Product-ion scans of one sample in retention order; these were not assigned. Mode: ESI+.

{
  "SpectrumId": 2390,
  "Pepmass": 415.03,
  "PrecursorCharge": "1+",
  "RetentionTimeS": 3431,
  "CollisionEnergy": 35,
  "peaks": [[327.01, 1000], [343.99, 45], [344.78, 101], [396.26, 53], [397.11, 113], [398.99, 50]]
}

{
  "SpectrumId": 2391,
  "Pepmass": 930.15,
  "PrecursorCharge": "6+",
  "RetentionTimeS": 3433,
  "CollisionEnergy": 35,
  "peaks": [[758.53, 481], [854.35, 311], [858.64, 352], [882.22, 354], [903.50, 643], [906.98, 919], [911.44, 658], [912.43, 459], [960.73, 1000], [998.98, 618], [1009.35, 298], [1018.11, 434], [1037.03, 368], [1124.70, 395], [1138.70, 608], [1144.24, 583], [1162.14, 563], [1205.60, 582]]
}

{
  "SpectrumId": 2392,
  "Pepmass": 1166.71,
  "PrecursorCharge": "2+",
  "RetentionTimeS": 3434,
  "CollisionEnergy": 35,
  "peaks": [[623.30, 464], [785.80, 404], [978.54, 403], [1023.10, 368], [1054.94, 473], [1106.69, 477], [1117.72, 593], [1125.58, 767], [1130.93, 430], [1135.29, 500], [1138.93, 427], [1144.62, 517], [1182.35, 488], [1187.09, 525], [1234.47, 1000], [1481.82, 987], [1527.92, 528], [1588.01, 913]]
}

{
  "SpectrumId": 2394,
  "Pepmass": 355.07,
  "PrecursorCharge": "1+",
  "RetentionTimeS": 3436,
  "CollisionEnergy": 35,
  "peaks": [[267.03, 1000], [284.98, 166]]
}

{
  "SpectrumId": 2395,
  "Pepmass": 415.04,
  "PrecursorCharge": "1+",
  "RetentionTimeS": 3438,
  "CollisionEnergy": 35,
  "peaks": [[327.12, 1000], [344.83, 139], [396.34, 72], [397.16, 89]]
}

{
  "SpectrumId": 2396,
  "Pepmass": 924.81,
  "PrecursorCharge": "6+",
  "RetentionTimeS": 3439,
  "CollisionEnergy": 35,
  "peaks": [[714.71, 455], [810.30, 573], [848.02, 451], [871.50, 521], [882.41, 508], [888.26, 438], [894.86, 514], [906.00, 514], [953.26, 535], [968.80, 766], [1008.60, 762], [1104.81, 1000], [1120.98, 581], [1132.64, 645], [1171.12, 477], [1193.08, 559], [1197.25, 487], [1454.10, 470]]
}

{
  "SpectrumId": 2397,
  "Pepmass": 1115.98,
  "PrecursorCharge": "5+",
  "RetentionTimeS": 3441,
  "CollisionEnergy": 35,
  "peaks": [[813.48, 250], [993.92, 296], [1069.71, 245], [1098.82, 638], [1100.03, 1000], [1103.19, 855], [1131.56, 207], [1171.36, 488], [1175.91, 239], [1201.41, 323], [1245.88, 237], [1256.39, 305], [1257.39, 243], [1269.68, 214], [1301.91, 212], [1321.56, 211], [1344.12, 233], [1446.27, 388]]
}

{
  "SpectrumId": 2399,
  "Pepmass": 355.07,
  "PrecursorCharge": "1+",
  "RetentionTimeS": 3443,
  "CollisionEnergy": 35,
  "peaks": [[267.04, 1000], [285.01, 161], [339.17, 44]]
}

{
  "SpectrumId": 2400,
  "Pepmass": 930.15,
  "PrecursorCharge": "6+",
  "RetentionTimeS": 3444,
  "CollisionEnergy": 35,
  "peaks": [[758.46, 375], [858.53, 292], [896.81, 248], [903.23, 179], [906.90, 305], [909.08, 165], [912.44, 387], [915.41, 183], [960.80, 285], [968.37, 159], [980.91, 244], [999.21, 243], [1037.66, 457], [1144.32, 265], [1182.22, 257], [1183.96, 166], [1200.93, 266], [1205.35, 1000]]
}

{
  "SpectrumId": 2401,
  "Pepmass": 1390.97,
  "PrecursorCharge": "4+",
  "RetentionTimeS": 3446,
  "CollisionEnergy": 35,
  "peaks": [[1311.65, 833], [1316.75, 537], [1343.80, 700], [1358.39, 1000], [1429.66, 922], [1438.13, 537], [1481.11, 904], [1523.96, 468], [1527.14, 415], [1543.27, 514], [1550.20, 404], [1556.58, 433], [1561.56, 602], [1623.94, 412], [1632.76, 666], [1670.95, 907], [1830.75, 433], [1906.22, 420]]
}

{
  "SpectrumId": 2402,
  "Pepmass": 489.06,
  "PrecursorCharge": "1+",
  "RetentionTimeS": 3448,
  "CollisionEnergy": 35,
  "peaks": [[375.25, 52], [401.04, 1000], [418.51, 43], [470.50, 165], [471.32, 163]]
}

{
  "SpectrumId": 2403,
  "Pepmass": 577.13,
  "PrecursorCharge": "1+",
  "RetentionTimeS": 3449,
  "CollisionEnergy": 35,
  "peaks": [[221.12, 616], [265.10, 234], [267.05, 198], [281.10, 659], [355.10, 688], [415.06, 688], [431.63, 198], [462.51, 167], [463.16, 440], [483.00, 199], [489.00, 305], [531.07, 192], [532.83, 358], [535.97, 273], [557.32, 195], [558.44, 843], [559.33, 1000], [567.87, 268]]
}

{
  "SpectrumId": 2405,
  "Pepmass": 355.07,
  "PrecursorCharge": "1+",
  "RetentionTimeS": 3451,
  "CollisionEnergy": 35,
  "peaks": [[266.99, 1000], [284.92, 194], [336.54, 48], [339.12, 45]]
}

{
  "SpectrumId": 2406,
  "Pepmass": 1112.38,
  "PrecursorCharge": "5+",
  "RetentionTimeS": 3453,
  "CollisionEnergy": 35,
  "peaks": [[836.88, 267], [951.50, 293], [959.10, 296], [1052.71, 214], [1054.14, 275], [1158.49, 275], [1196.47, 747], [1201.71, 561], [1202.65, 307], [1220.90, 394], [1224.61, 492], [1225.42, 1000], [1251.40, 241], [1253.45, 438], [1332.57, 319], [1344.40, 245], [1437.79, 265], [1438.64, 428]]
}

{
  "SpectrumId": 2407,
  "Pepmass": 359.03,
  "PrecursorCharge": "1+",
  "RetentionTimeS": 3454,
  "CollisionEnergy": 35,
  "peaks": [[268.05, 90], [269.06, 243], [270.10, 206], [271.16, 104], [287.27, 55], [327.07, 152], [340.13, 135], [341.01, 1000], [342.19, 60], [358.76, 49]]
}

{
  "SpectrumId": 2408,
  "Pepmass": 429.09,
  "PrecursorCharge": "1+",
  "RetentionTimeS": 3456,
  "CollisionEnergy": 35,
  "peaks": [[318.98, 54], [341.06, 1000], [358.66, 102], [411.14, 61]]
}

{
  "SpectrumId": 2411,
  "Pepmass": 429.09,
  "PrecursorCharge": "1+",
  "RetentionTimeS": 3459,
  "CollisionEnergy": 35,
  "peaks": [[319.02, 56], [341.01, 1000], [358.72, 116]]
}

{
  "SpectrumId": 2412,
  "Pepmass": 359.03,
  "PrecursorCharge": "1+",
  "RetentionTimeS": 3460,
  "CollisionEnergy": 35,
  "peaks": [[267.92, 85], [269.20, 260], [270.05, 264], [270.99, 105], [287.08, 55], [288.05, 65], [315.39, 44], [327.09, 141], [340.37, 122], [341.05, 1000], [342.13, 61], [343.13, 47], [358.64, 78]]
}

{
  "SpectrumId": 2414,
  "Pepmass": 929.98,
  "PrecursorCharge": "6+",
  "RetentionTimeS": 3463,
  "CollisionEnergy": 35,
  "peaks": [[758.59, 912], [854.67, 335], [858.93, 291], [882.39, 379], [903.71, 446], [907.27, 940], [912.37, 314], [913.64, 286], [961.31, 1000], [1094.67, 341], [1134.01, 435], [1138.89, 405], [1162.20, 283], [1183.49, 338], [1201.11, 635], [1205.57, 595], [1206.19, 424], [1335.11, 326]]
}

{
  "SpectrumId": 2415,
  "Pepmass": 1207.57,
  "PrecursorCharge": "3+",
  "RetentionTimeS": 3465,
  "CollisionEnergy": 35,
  "peaks": [[988.33, 350], [1036.77, 255], [1074.43, 667], [1096.25, 752], [1097.23, 315], [1189.23, 578], [1189.92, 397], [1254.49, 521], [1290.27, 341], [1429.65, 302], [1446.98, 676], [1490.67, 1000], [1491.52, 275], [1502.85, 255], [1538.19, 329], [1545.87, 548], [1546.56, 737], [1612.00, 392]]
}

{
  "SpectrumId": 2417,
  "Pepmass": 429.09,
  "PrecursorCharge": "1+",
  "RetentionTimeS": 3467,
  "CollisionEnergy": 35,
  "peaks": [[319.00, 51], [341.05, 1000], [358.58, 101], [411.21, 51]]
}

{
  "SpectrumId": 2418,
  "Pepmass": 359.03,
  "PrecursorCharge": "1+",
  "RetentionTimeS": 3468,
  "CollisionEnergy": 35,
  "peaks": [[267.23, 42], [268.15, 75], [269.16, 174], [270.01, 194], [270.84, 76], [287.10, 51], [313.19, 40], [323.28, 46], [327.02, 96], [331.32, 58], [341.02, 1000], [342.16, 43], [343.17, 42]]
}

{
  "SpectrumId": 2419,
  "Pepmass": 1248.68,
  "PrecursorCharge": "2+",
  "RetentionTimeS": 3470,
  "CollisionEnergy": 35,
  "peaks": [[541.70, 410], [932.34, 302], [942.84, 259], [1128.10, 372], [1152.16, 344], [1216.08, 316], [1230.31, 365], [1234.30, 513], [1301.83, 445], [1390.87, 354], [1433.92, 1000], [1580.96, 366], [1622.90, 413], [1687.40, 259], [1855.82, 315], [1938.11, 258], [1955.81, 510], [1956.86, 281]]
}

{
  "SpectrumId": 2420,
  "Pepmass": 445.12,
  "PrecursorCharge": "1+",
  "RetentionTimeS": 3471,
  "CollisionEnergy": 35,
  "peaks": [[203.06, 58], [220.86, 106], [333.15, 123], [341.20, 174], [401.33, 44], [426.54, 136], [427.42, 193], [429.11, 1000]]
}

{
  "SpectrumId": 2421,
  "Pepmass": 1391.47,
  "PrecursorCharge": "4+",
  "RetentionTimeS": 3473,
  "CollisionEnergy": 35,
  "peaks": [[932.79, 547], [952.18, 915], [1201.94, 578], [1212.83, 480], [1311.82, 499], [1347.62, 620], [1350.06, 575], [1369.89, 604], [1372.66, 719], [1505.89, 510], [1510.98, 674], [1524.64, 600], [1543.71, 581], [1549.06, 525], [1562.01, 1000], [1595.35, 827], [1598.53, 744], [1747.37, 449]]
}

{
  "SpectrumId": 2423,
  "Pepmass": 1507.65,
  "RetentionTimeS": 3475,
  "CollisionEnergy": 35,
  "peaks": [[912.85, 216], [940.69, 549], [1036.96, 215], [1100.56, 1000], [1149.84, 312], [1214.52, 473], [1296.02, 334], [1341.15, 361], [1353.27, 495], [1363.06, 504], [1423.56, 411], [1436.94, 253], [1441.59, 439], [1463.38, 287], [1472.34, 396], [1475.31, 866], [1477.90, 952], [1488.24, 229]]
}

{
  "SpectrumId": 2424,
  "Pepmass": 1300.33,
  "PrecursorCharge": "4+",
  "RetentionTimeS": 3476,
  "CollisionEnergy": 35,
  "peaks": [[737.94, 463], [1147.27, 530], [1151.93, 474], [1176.49, 465], [1217.41, 504], [1240.81, 486], [1257.75, 435], [1281.53, 600], [1283.01, 1000], [1340.49, 495], [1382.22, 458], [1408.60, 362], [1422.71, 645], [1451.75, 476], [1468.70, 369], [1606.29, 452], [1643.54, 414], [1716.04, 388]]
}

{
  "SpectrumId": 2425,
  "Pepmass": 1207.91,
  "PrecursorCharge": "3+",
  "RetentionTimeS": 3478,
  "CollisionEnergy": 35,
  "peaks": [[859.65, 277], [1036.92, 260], [1096.57, 525], [1102.27, 224], [1189.24, 513], [1190.01, 433], [1361.92, 298], [1418.25, 293], [1447.55, 620], [1481.95, 496], [1490.51, 963], [1491.27, 518], [1537.13, 258], [1545.76, 535], [1546.46, 1000], [1554.81, 624], [1578.34, 203], [1611.22, 583]]
}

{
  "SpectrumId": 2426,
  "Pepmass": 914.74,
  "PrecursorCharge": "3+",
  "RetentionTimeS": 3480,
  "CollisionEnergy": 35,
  "peaks": [[552.81, 112], [816.35, 122], [839.85, 113], [855.36, 118], [856.54, 202], [865.45, 162], [878.98, 121], [884.16, 128], [886.44, 126], [890.11, 116], [892.18, 142], [894.67, 163], [895.78, 175], [896.52, 1000], [955.37, 135], [1152.43, 107], [1162.07, 129], [1338.72, 146]]
}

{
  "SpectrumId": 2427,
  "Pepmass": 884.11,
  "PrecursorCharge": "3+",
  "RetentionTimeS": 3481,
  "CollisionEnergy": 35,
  "peaks": [[768.17, 168], [779.66, 170], [815.22, 193], [826.56, 219], [847.72, 253], [853.04, 465], [854.83, 286], [856.82, 183], [861.88, 184], [865.35, 1000], [866.66, 633], [871.68, 382], [872.55, 224], [901.58, 182], [1051.43, 296], [1125.07, 436], [1168.22, 254], [1169.28, 180]]
}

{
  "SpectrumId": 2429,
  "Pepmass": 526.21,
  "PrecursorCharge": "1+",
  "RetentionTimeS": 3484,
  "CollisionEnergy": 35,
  "peaks": [[340.29, 1000], [341.35, 207], [354.30, 42], [507.41, 58], [508.34, 61]]
}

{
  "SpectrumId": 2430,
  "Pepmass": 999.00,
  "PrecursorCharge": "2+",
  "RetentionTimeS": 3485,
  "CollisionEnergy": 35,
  "peaks": [[715.49, 280], [910.25, 374], [913.56, 217], [940.94, 811], [950.33, 257], [954.26, 283], [958.49, 667], [959.21, 807], [962.84, 342], [967.92, 1000], [976.42, 282], [977.60, 419], [980.47, 846], [981.56, 503], [1096.84, 228], [1164.59, 232], [1165.98, 576], [1437.59, 214]]
}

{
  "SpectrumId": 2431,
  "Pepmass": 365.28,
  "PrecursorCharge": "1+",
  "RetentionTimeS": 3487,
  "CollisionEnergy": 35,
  "peaks": [[126.09, 157], [240.29, 53], [262.20, 921], [291.37, 77], [303.21, 72], [307.26, 658], [308.29, 57], [311.08, 58], [319.31, 97], [320.50, 55], [321.43, 102], [322.93, 74], [329.26, 61], [336.22, 73], [337.30, 144], [345.09, 54], [347.03, 1000], [348.26, 119]]
}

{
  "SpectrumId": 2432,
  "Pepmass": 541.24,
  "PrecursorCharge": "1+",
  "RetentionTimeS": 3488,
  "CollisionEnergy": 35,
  "peaks": [[354.24, 114], [356.20, 1000], [370.44, 49], [372.44, 63], [523.35, 45], [526.41, 78]]
}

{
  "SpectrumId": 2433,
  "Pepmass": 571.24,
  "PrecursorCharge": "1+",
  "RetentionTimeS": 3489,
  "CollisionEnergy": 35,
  "peaks": [[396.30, 53], [424.29, 132], [440.40, 61], [471.97, 54], [511.31, 63], [514.58, 53], [525.24, 106], [526.47, 71], [527.44, 84], [534.66, 74], [535.41, 77], [540.62, 175], [541.32, 1000], [542.45, 72], [543.25, 111], [552.57, 381], [553.42, 588], [554.53, 62]]
}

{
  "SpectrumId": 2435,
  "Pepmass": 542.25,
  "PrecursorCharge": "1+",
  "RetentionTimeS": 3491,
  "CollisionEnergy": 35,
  "peaks": [[356.22, 1000], [357.24, 194], [372.35, 79]]
}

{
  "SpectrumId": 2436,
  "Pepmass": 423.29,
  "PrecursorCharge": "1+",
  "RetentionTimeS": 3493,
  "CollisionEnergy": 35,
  "peaks": [[240.21, 1000], [387.25, 121], [404.36, 77], [405.27, 134]]
}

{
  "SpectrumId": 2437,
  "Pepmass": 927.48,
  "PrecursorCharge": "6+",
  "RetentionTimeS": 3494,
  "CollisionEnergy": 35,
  "peaks": [[758.55, 381], [780.09, 390], [780.71, 345], [900.50, 313], [903.96, 370], [909.45, 415], [911.58, 324], [968.59, 442], [972.74, 301], [996.96, 502], [1001.78, 280], [1111.15, 258], [1130.08, 374], [1144.74, 413], [1157.77, 377], [1182.44, 331], [1197.26, 437], [1201.58, 1000]]
}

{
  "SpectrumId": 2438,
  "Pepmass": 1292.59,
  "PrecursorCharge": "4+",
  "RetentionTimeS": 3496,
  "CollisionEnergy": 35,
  "peaks": [[955.01, 416], [960.02, 232], [1085.51, 384], [1091.52, 314], [1128.28, 265], [1156.57, 548], [1161.30, 235], [1249.58, 256], [1255.91, 615], [1258.08, 231], [1260.65, 645], [1261.34, 358], [1273.86, 700], [1413.64, 369], [1474.98, 440], [1576.84, 1000], [1787.38, 269], [1990.02, 251]]
}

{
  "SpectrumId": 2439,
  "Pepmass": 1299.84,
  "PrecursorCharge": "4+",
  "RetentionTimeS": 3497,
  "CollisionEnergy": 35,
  "peaks": [[856.01, 722], [921.77, 449], [1102.34, 633], [1147.64, 484], [1161.13, 586], [1212.56, 779], [1319.50, 564], [1341.12, 1000], [1393.27, 444], [1401.92, 818], [1422.15, 670], [1450.30, 527], [1501.04, 993], [1517.22, 624], [1568.32, 938], [1667.04, 970], [1845.90, 797], [1916.43, 448]]
}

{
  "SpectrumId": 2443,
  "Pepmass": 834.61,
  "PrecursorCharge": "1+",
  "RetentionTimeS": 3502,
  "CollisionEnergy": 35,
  "peaks": [[477.44, 62], [534.46, 66], [663.64, 85], [664.65, 107], [671.51, 100], [678.78, 55], [696.98, 67], [737.31, 59], [781.21, 59], [787.71, 72], [796.05, 102], [798.39, 172], [799.27, 138], [803.71, 70], [806.59, 61], [814.75, 61], [816.45, 1000], [817.43, 122]]
}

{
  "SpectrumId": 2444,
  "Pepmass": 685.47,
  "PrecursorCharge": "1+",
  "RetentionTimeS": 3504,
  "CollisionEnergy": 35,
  "peaks": [[376.30, 63], [429.23, 91], [430.36, 102], [475.62, 78], [551.24, 68], [596.58, 67], [624.48, 68], [629.31, 58], [639.36, 209], [640.16, 87], [641.05, 81], [649.34, 88], [650.42, 75], [657.33, 122], [666.67, 289], [667.34, 1000], [668.21, 161], [676.67, 126]]
}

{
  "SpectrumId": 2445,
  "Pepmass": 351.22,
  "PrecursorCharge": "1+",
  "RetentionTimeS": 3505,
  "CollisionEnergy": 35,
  "peaks": [[137.13, 64], [175.16, 96], [203.22, 124], [221.12, 370], [241.18, 100], [257.16, 129], [259.20, 81], [267.30, 84], [275.01, 105], [293.10, 62], [294.56, 196], [295.32, 186], [305.32, 132], [315.29, 76], [323.29, 159], [331.17, 106], [333.10, 1000], [334.37, 84]]
}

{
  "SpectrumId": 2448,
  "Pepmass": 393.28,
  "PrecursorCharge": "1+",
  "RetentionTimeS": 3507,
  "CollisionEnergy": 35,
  "peaks": [[376.33, 1000]]
}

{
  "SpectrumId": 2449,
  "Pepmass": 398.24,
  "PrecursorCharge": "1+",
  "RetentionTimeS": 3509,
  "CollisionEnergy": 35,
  "peaks": [[227.26, 64], [245.22, 92], [285.14, 93], [313.28, 100], [315.32, 222], [323.31, 91], [341.03, 1000], [342.13, 439], [351.08, 92], [352.26, 102], [353.23, 91], [369.27, 76], [370.36, 74], [379.22, 784], [380.30, 571], [381.32, 75], [382.31, 345], [383.31, 266]]
}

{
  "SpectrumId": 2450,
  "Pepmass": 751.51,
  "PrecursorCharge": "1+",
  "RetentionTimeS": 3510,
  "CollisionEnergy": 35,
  "peaks": [[376.35, 1000], [732.60, 61], [733.38, 98]]
}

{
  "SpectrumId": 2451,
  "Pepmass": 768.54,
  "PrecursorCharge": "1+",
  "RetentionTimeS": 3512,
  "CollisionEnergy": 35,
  "peaks": [[429.81, 112], [634.50, 96], [671.52, 97], [676.40, 163], [691.37, 113], [708.05, 132], [714.04, 104], [722.93, 161], [732.18, 372], [733.35, 146], [734.59, 120], [739.67, 128], [740.53, 214], [749.54, 270], [750.28, 1000], [751.20, 556], [754.15, 110], [755.20, 134]]
}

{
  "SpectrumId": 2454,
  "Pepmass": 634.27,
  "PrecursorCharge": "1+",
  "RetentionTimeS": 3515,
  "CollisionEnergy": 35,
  "peaks": [[448.32, 1000], [449.47, 201], [464.41, 79], [615.32, 70], [616.52, 42]]
}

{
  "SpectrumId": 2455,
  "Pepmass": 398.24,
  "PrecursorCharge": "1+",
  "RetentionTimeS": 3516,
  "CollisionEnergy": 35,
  "peaks": [[170.96, 658], [227.17, 827], [228.22, 118], [245.17, 743], [246.15, 105], [305.28, 164], [341.45, 212], [342.40, 147], [351.10, 106], [353.35, 118], [354.27, 167], [369.27, 151], [370.51, 168], [379.21, 1000], [380.29, 878], [381.24, 194], [382.16, 207], [383.18, 339]]
}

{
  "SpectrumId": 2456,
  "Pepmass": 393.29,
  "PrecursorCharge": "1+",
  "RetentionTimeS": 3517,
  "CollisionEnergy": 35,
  "peaks": [[375.37, 91], [376.33, 1000]]
}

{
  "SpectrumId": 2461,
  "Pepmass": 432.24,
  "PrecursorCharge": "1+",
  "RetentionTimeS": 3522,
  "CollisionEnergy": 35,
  "peaks": [[415.16, 1000]]
}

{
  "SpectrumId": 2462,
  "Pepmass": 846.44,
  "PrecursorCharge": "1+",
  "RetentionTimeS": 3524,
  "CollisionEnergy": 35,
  "peaks": [[263.96, 168], [307.24, 180], [342.06, 195], [391.50, 333], [434.89, 307], [454.26, 145], [595.28, 148], [639.89, 149], [708.51, 274], [711.43, 242], [781.56, 301], [800.68, 159], [806.20, 173], [810.02, 159], [811.31, 315], [826.38, 277], [827.55, 402], [828.55, 1000]]
}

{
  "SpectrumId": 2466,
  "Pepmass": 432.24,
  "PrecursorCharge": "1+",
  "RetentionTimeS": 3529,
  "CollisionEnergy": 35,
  "peaks": [[413.48, 43], [414.49, 223], [415.21, 1000]]
}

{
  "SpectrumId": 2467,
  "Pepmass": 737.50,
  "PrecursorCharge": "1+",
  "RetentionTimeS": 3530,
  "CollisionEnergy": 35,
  "peaks": [[331.38, 377], [389.48, 351], [429.47, 233], [447.38, 329], [487.54, 575], [505.49, 239], [545.55, 873], [561.49, 255], [563.61, 258], [603.50, 927], [604.76, 243], [619.33, 218], [621.54, 420], [661.70, 707], [662.77, 258], [679.78, 1000], [680.65, 313], [719.39, 747]]
}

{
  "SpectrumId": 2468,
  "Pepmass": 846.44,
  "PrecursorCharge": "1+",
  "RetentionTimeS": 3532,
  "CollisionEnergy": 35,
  "peaks": [[476.21, 177], [509.36, 198], [510.41, 117], [551.74, 246], [553.72, 276], [633.04, 96], [733.70, 176], [746.66, 264], [757.74, 349], [765.39, 109], [767.28, 99], [773.80, 160], [785.14, 104], [801.80, 172], [809.75, 122], [810.59, 117], [827.53, 262], [828.30, 1000]]
}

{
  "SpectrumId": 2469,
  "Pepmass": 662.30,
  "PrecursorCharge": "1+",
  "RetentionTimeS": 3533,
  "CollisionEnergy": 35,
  "peaks": [[476.41, 1000], [477.58, 182], [490.50, 46], [492.10, 103], [618.56, 54], [633.43, 65], [643.82, 84]]
}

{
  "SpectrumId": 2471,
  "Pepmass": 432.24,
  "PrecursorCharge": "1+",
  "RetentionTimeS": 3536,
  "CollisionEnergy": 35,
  "peaks": [[344.14, 51], [395.09, 58], [413.41, 63], [415.00, 1000]]
}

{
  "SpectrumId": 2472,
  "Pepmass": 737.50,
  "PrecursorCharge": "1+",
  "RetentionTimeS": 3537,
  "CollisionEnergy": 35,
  "peaks": [[273.19, 382], [387.29, 483], [415.24, 491], [487.42, 292], [545.67, 1000], [546.69, 309], [603.68, 516], [620.31, 366], [661.54, 562], [662.51, 478], [674.86, 448], [679.72, 896], [680.70, 687], [694.70, 434], [706.04, 308], [709.62, 448], [719.09, 445], [721.01, 438]]
}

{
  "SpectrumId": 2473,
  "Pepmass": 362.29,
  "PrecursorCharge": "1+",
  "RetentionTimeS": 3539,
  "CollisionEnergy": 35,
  "peaks": [[134.78, 46], [149.02, 44], [222.24, 53], [268.18, 52], [292.26, 79], [299.26, 58], [316.08, 81], [318.56, 131], [327.33, 1000], [334.34, 155], [343.25, 306], [344.56, 956], [345.31, 495]]
}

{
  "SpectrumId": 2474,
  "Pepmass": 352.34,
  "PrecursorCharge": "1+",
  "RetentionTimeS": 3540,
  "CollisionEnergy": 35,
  "peaks": [[127.03, 113], [282.23, 46], [310.64, 158], [311.35, 1000], [328.88, 833], [334.35, 64], [335.20, 72]]
}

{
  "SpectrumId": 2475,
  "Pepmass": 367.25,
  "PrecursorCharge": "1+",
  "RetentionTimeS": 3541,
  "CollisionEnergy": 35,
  "peaks": [[132.98, 48], [221.40, 44], [225.34, 44], [246.22, 42], [251.36, 57], [267.18, 82], [279.44, 42], [283.25, 92], [293.22, 69], [304.35, 63], [308.38, 138], [321.50, 213], [331.58, 58], [346.40, 50], [347.14, 102], [348.10, 209], [349.33, 1000], [350.16, 122]]
}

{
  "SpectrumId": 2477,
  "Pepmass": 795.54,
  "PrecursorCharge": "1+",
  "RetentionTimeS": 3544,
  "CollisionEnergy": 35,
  "peaks": [[331.37, 229], [373.42, 147], [389.29, 157], [445.54, 161], [487.50, 158], [505.44, 249], [545.46, 691], [561.70, 299], [603.66, 766], [604.66, 168], [619.73, 141], [661.53, 763], [662.63, 296], [677.52, 149], [719.75, 708], [737.58, 1000], [738.83, 367], [795.71, 468]]
}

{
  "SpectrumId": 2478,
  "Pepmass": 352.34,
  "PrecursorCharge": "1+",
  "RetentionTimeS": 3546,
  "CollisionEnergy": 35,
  "peaks": [[127.19, 118], [281.51, 68], [282.32, 45], [311.29, 1000], [328.05, 103], [329.13, 679]]
}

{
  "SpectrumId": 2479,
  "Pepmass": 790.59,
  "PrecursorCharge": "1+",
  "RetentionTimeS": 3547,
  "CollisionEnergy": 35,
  "peaks": [[314.00, 418], [371.18, 204], [465.29, 401], [487.73, 820], [523.04, 426], [603.72, 608], [615.51, 243], [659.53, 1000], [746.01, 509], [749.36, 454], [772.14, 961], [773.64, 817]]
}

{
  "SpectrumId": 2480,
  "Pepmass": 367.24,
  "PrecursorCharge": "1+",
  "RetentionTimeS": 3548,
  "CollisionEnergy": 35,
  "peaks": [[120.79, 182], [138.99, 231], [159.19, 162], [174.97, 240], [178.95, 309], [197.32, 295], [214.86, 205], [226.28, 135], [241.17, 169], [271.18, 342], [278.23, 122], [311.20, 253], [321.20, 124], [324.56, 176], [325.49, 182], [338.63, 223], [348.44, 243], [349.32, 1000]]
}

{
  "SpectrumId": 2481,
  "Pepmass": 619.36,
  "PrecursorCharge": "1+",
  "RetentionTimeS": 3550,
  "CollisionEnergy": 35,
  "peaks": [[433.38, 59], [515.54, 104], [573.50, 1000], [574.37, 145], [601.13, 49]]
}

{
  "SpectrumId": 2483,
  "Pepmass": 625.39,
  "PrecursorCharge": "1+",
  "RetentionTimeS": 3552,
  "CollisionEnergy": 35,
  "peaks": [[199.21, 179], [215.09, 106], [227.20, 124], [243.21, 199], [271.24, 311], [287.20, 527], [303.28, 129], [315.27, 139], [331.23, 145], [347.32, 100], [359.30, 122], [375.27, 797], [391.18, 426], [419.36, 298], [513.32, 1000], [514.34, 148], [553.34, 381], [554.48, 114]]
}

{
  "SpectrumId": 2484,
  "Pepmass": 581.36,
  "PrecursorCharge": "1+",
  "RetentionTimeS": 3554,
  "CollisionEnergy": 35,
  "peaks": [[199.10, 125], [227.31, 63], [243.24, 335], [256.93, 43], [259.17, 45], [271.26, 201], [287.36, 147], [303.23, 79], [315.17, 123], [331.23, 562], [347.27, 274], [348.24, 70], [375.45, 89], [405.34, 71], [469.30, 1000], [470.51, 149], [509.40, 393], [510.48, 65]]
}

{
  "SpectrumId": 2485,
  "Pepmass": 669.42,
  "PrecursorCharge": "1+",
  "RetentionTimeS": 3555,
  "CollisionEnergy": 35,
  "peaks": [[199.01, 116], [242.97, 247], [271.14, 285], [273.65, 151], [287.29, 250], [331.30, 757], [347.19, 120], [375.16, 241], [391.31, 117], [419.32, 1000], [420.66, 146], [435.27, 405], [463.38, 331], [557.37, 797], [558.38, 239], [597.43, 634], [598.58, 260], [611.47, 120]]
}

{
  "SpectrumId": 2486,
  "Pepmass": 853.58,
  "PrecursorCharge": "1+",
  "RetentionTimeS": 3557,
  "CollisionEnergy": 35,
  "peaks": [[331.55, 234], [387.51, 324], [487.37, 300], [503.64, 793], [505.51, 249], [561.54, 227], [603.68, 275], [622.60, 264], [661.62, 678], [677.57, 331], [719.68, 667], [738.47, 308], [777.72, 994], [778.72, 588], [795.59, 1000], [796.24, 328], [835.61, 225], [853.88, 675]]
}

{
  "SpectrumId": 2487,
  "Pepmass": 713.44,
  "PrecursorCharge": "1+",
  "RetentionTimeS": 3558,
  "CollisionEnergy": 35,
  "peaks": [[215.06, 219], [243.17, 193], [257.05, 141], [271.23, 240], [287.23, 479], [331.23, 410], [347.39, 306], [375.44, 922], [391.12, 523], [419.24, 295], [435.49, 166], [463.64, 653], [464.47, 304], [479.50, 541], [507.37, 406], [553.63, 163], [601.54, 218], [641.46, 1000]]
}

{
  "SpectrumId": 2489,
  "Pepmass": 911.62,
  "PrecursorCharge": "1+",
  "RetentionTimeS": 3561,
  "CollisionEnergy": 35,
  "peaks": [[389.48, 173], [445.41, 179], [447.25, 221], [545.45, 179], [603.54, 405], [604.66, 194], [661.62, 655], [677.54, 263], [679.64, 274], [719.79, 622], [720.79, 174], [737.69, 374], [777.58, 595], [778.66, 223], [835.28, 293], [835.97, 316], [853.65, 336], [911.86, 1000]]
}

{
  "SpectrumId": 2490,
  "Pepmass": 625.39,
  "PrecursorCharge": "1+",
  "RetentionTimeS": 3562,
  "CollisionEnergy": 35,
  "peaks": [[215.02, 119], [229.28, 115], [243.12, 128], [257.31, 200], [271.28, 358], [286.82, 197], [287.62, 133], [315.40, 108], [347.30, 151], [375.31, 1000], [391.27, 182], [406.53, 94], [418.97, 109], [513.43, 467], [553.53, 333], [554.50, 140], [579.58, 98], [584.84, 82]]
}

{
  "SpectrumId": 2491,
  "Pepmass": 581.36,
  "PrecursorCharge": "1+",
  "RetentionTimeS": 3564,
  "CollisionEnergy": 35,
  "peaks": [[243.03, 373], [259.17, 243], [271.35, 141], [286.78, 134], [287.71, 152], [316.16, 112], [330.77, 132], [331.48, 696], [347.22, 469], [375.47, 128], [405.54, 113], [412.38, 136], [469.38, 1000], [470.47, 182], [509.53, 376], [521.63, 112], [539.96, 216], [563.27, 335]]
}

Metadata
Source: Homo sapiens
Acquired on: Thermo LTQ XL
Material: sweat
Fraction: gel slice H
Treatment: exercise on treadmill
Method: gel loaded with 2ug_Protein
This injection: chromatography: Reversed phase; Easy-Spray PepMap 50µm x 150µm, 100Å, 2µm
Project: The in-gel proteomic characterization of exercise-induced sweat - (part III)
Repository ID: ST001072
